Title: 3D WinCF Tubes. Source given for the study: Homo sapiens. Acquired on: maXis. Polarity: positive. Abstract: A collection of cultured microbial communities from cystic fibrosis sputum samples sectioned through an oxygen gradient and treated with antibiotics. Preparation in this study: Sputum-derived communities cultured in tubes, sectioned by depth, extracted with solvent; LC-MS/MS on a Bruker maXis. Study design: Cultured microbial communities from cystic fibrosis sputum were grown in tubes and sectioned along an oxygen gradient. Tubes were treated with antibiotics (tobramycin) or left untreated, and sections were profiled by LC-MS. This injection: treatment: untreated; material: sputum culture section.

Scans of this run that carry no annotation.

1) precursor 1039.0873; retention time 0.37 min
(100.078, 8)|(101.056, 9)|(116.072, 5)|(118.085, 100)|(119.088, 4)|(133.097, 4)|(147.113, 5)|(245.228, 4)|(575.357, 5)|(724.176, 4)|(902.282, 4)|(921.846, 5)|(922.011, 34)|(923.010, 12)

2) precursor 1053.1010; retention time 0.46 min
(114.891, 8)|(121.062, 7)|(132.097, 6)|(138.089, 6)|(174.999, 5)|(271.071, 7)|(652.032, 8)|(922.007, 100)|(923.011, 24)|(924.021, 13)

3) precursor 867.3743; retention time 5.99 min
(249.250, 2)|(415.166, 2)|(437.197, 7)|(453.168, 100)|(453.277, 3)|(454.172, 31)|(455.167, 11)

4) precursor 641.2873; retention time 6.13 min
(119.084, 26)|(227.176, 16)|(233.074, 30)|(300.113, 90)|(301.114, 14)|(303.127, 12)|(367.148, 100)|(367.651, 31)|(368.150, 18)|(369.145, 10)|(434.184, 31)|(434.687, 39)|(437.195, 10)|(525.177, 13)

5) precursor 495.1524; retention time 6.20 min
(124.988, 16)|(184.070, 15)|(189.128, 16)|(233.182, 19)|(307.228, 17)|(323.265, 15)|(354.958, 20)|(387.161, 18)|(391.149, 16)|(437.195, 100)|(438.206, 28)|(439.191, 16)|(478.341, 14)|(492.804, 15)

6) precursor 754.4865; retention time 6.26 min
(104.005, 5)|(124.999, 5)|(146.983, 5)|(184.073, 15)|(234.188, 5)|(335.229, 5)|(337.181, 5)|(383.193, 5)|(437.194, 100)|(438.196, 21)|(439.198, 8)|(461.198, 7)|(476.837, 6)|(601.152, 6)

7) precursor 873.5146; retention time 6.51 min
(164.211, 6)|(317.143, 12)|(335.154, 15)|(353.169, 5)|(539.267, 10)|(553.205, 5)|(595.331, 100)|(595.402, 5)|(596.335, 28)|(597.338, 9)|(598.337, 7)|(599.323, 5)|(613.349, 6)|(687.635, 5)

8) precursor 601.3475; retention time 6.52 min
(97.063, 3)|(128.146, 3)|(239.887, 3)|(240.115, 4)|(243.205, 3)|(282.282, 4)|(284.984, 3)|(322.267, 13)|(323.160, 100)|(324.165, 19)|(326.217, 4)|(339.283, 4)|(359.255, 4)|(470.202, 3)

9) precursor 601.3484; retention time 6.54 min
(104.106, 11)|(265.105, 14)|(277.143, 10)|(299.136, 11)|(303.193, 10)|(323.160, 100)|(323.195, 11)|(326.154, 10)|(338.154, 11)|(339.298, 11)|(368.152, 11)|(396.191, 10)|(439.307, 10)|(443.086, 10)

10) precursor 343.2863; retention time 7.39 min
(79.051, 8)|(82.063, 6)|(97.098, 6)|(135.115, 6)|(150.994, 6)|(184.070, 11)|(235.247, 7)|(240.225, 7)|(252.266, 26)|(264.268, 100)|(265.271, 27)|(266.275, 8)|(306.279, 9)|(326.356, 6)

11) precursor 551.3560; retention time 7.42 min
(127.104, 11)|(168.041, 11)|(181.114, 11)|(222.154, 11)|(252.126, 10)|(293.316, 14)|(295.902, 10)|(298.204, 14)|(367.035, 10)|(400.331, 12)|(435.312, 13)|(461.274, 12)|(489.277, 17)|(551.353, 100)

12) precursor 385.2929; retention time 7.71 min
(81.070, 14)|(102.089, 15)|(120.057, 10)|(135.004, 11)|(153.050, 11)|(181.045, 13)|(191.180, 10)|(224.045, 11)|(229.198, 13)|(258.082, 11)|(324.325, 38)|(325.328, 10)|(326.335, 20)|(385.293, 100)

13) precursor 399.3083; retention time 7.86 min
(88.071, 17)|(94.994, 18)|(100.079, 24)|(124.995, 33)|(136.120, 17)|(166.121, 21)|(184.072, 17)|(195.095, 22)|(204.053, 19)|(235.199, 18)|(240.105, 21)|(273.090, 20)|(273.928, 19)|(399.310, 100)

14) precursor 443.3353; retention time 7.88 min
(104.106, 12)|(121.100, 12)|(128.065, 14)|(140.982, 13)|(146.115, 18)|(213.113, 13)|(231.092, 13)|(266.287, 14)|(321.245, 14)|(340.318, 21)|(360.306, 12)|(369.327, 16)|(371.332, 16)|(443.334, 100)

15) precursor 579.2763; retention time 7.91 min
(120.085, 8)|(134.071, 9)|(140.068, 7)|(145.062, 9)|(151.036, 10)|(152.952, 9)|(175.144, 7)|(223.148, 9)|(246.855, 7)|(415.912, 9)|(520.316, 9)|(576.414, 10)|(576.499, 7)|(579.274, 100)

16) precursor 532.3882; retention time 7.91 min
(118.098, 33)|(138.092, 25)|(164.007, 27)|(173.122, 25)|(233.015, 29)|(233.152, 29)|(247.924, 25)|(265.976, 30)|(316.258, 25)|(362.237, 28)|(412.990, 27)|(446.175, 25)|(489.297, 38)|(532.393, 100)

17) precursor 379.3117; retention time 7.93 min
(97.988, 8)|(130.061, 12)|(157.103, 7)|(177.041, 8)|(181.023, 8)|(182.084, 12)|(195.094, 8)|(196.088, 7)|(202.121, 8)|(237.145, 7)|(287.243, 8)|(347.806, 7)|(355.219, 9)|(379.312, 100)

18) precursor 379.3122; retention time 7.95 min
(91.056, 8)|(145.100, 7)|(153.068, 6)|(182.083, 24)|(184.095, 7)|(195.090, 7)|(195.120, 9)|(252.164, 7)|(267.238, 9)|(287.021, 8)|(305.287, 6)|(323.090, 7)|(343.247, 7)|(379.313, 100)

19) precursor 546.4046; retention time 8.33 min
(89.058, 31)|(91.052, 23)|(137.135, 32)|(164.009, 30)|(178.108, 23)|(262.183, 22)|(270.277, 23)|(293.186, 23)|(307.203, 21)|(420.929, 22)|(453.185, 22)|(485.332, 22)|(543.318, 21)|(546.405, 100)

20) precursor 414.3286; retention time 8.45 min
(95.085, 61)|(123.115, 48)|(148.012, 43)|(168.033, 71)|(184.073, 100)|(185.065, 45)|(217.178, 52)|(228.137, 51)|(264.266, 75)|(268.273, 45)|(334.003, 64)|(353.080, 47)|(372.367, 47)|(414.327, 52)

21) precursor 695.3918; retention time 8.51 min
(95.087, 10)|(109.101, 10)|(177.163, 9)|(323.190, 9)|(326.306, 10)|(511.458, 12)|(550.468, 11)|(550.518, 13)|(551.508, 9)|(551.536, 18)|(552.536, 24)|(553.534, 20)|(685.035, 10)|(695.394, 100)

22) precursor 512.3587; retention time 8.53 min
(99.041, 28)|(117.089, 19)|(127.037, 37)|(129.043, 18)|(144.062, 18)|(182.081, 19)|(200.128, 40)|(238.142, 100)|(266.140, 24)|(284.145, 22)|(286.155, 27)|(294.206, 34)|(327.168, 24)|(340.205, 26)

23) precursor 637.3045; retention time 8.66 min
(115.074, 12)|(175.160, 13)|(184.073, 24)|(186.121, 13)|(242.291, 27)|(337.022, 22)|(393.087, 60)|(394.085, 15)|(470.124, 15)|(525.180, 52)|(581.243, 100)|(582.244, 60)|(583.249, 21)|(637.304, 21)

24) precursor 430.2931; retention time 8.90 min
(93.068, 10)|(149.064, 8)|(149.090, 7)|(164.134, 7)|(167.070, 18)|(175.105, 7)|(181.082, 7)|(188.152, 8)|(195.060, 10)|(318.170, 44)|(319.176, 7)|(320.172, 9)|(374.232, 9)|(430.292, 100)

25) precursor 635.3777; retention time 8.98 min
(184.073, 48)|(250.305, 22)|(251.093, 43)|(252.139, 19)|(351.108, 20)|(463.230, 56)|(464.232, 28)|(516.338, 23)|(572.381, 24)|(575.353, 58)|(576.355, 28)|(632.406, 66)|(633.411, 42)|(635.375, 100)

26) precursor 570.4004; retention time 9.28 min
(91.053, 15)|(127.080, 15)|(187.075, 15)|(205.088, 37)|(206.091, 23)|(233.083, 31)|(234.093, 20)|(251.092, 100)|(251.122, 23)|(252.095, 23)|(264.160, 15)|(269.101, 25)|(272.128, 16)|(531.342, 19)

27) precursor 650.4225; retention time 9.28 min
(97.094, 18)|(182.083, 18)|(184.077, 24)|(284.182, 17)|(418.254, 22)|(457.295, 20)|(478.282, 21)|(568.430, 27)|(590.406, 42)|(591.397, 28)|(645.468, 16)|(647.376, 19)|(647.463, 18)|(650.424, 100)

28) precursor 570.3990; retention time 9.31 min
(112.080, 10)|(145.035, 10)|(159.075, 13)|(177.091, 17)|(187.070, 12)|(198.172, 10)|(205.085, 50)|(233.081, 12)|(251.090, 100)|(252.094, 10)|(269.103, 20)|(270.107, 13)|(308.146, 16)|(309.155, 16)

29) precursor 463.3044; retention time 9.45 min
(98.102, 6)|(100.043, 6)|(108.084, 7)|(165.101, 6)|(182.054, 5)|(295.127, 6)|(310.253, 6)|(351.176, 43)|(352.181, 6)|(378.391, 7)|(410.106, 6)|(411.170, 6)|(461.396, 7)|(463.303, 100)

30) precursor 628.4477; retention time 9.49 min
(159.081, 26)|(201.093, 50)|(219.101, 100)|(219.174, 26)|(223.063, 34)|(233.076, 26)|(262.140, 24)|(275.166, 60)|(281.049, 36)|(284.150, 25)|(308.152, 46)|(331.231, 28)|(385.166, 21)|(568.419, 32)
